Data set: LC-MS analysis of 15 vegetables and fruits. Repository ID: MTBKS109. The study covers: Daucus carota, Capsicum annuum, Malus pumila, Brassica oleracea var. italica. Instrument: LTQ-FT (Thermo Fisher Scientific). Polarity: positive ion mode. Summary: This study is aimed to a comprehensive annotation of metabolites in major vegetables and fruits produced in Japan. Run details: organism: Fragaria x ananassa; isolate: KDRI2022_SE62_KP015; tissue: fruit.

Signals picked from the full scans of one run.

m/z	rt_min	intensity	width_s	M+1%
956.123	40.87	2.1e4	15	-
611.601	40.87	1.3e4	43	-
769.086	40.93	7.8e4	32	42
403.159	41.01	4.1e4	21	-
421.170	41.01	2.6e4	17	-
1120.601	41.01	1.9e4	47	-
465.234	41.08	7.2e4	13	-
1124.273	41.08	7.1e4	21	-
612.645	41.08	4.4e4	49	-
452.227	41.08	3.6e4	20	-
273.075	41.08	2.0e4	22	-
434.201	41.15	6.8e4	17	-
271.060	41.15	5.9e4	21	-
482.262	41.15	5.3e4	17	-
331.102	41.15	5.1e4	17	-
858.712	41.15	4.2e4	35	-
1154.766	41.15	2.4e4	100	-
521.118	41.15	2.1e4	35	-
413.138	41.15	1.6e4	17	-
1142.302	41.15	8.9e3	24	-
626.280	41.23	7.8e4	15	-
538.192	41.29	3.9e4	14	-
857.261	41.29	2.7e4	28	-
1070.387	41.29	1.6e4	30	-
337.091	41.36	3.0e4	17	-
195.088	41.36	1.3e4	21	-
952.103	41.40	4.5e4	107	-
858.707	41.40	3.8e4	96	-
633.071	41.40	2.7e4	41	-
163.060	41.40	9.4e3	26	-
767.082	41.40	8.4e3	32	-
1002.240	41.46	3.1e4	40	79
858.194	41.46	3.0e4	30	54
1428.354	41.46	2.5e4	21	-
994.247	41.46	2.1e4	28	-
615.063	41.46	1.8e4	36	-
962.244	41.51	3.1e4	73	-
373.112	41.55	5.7e4	19	-
644.254	41.55	5.3e4	25	-
1035.332	41.55	3.6e4	37	67
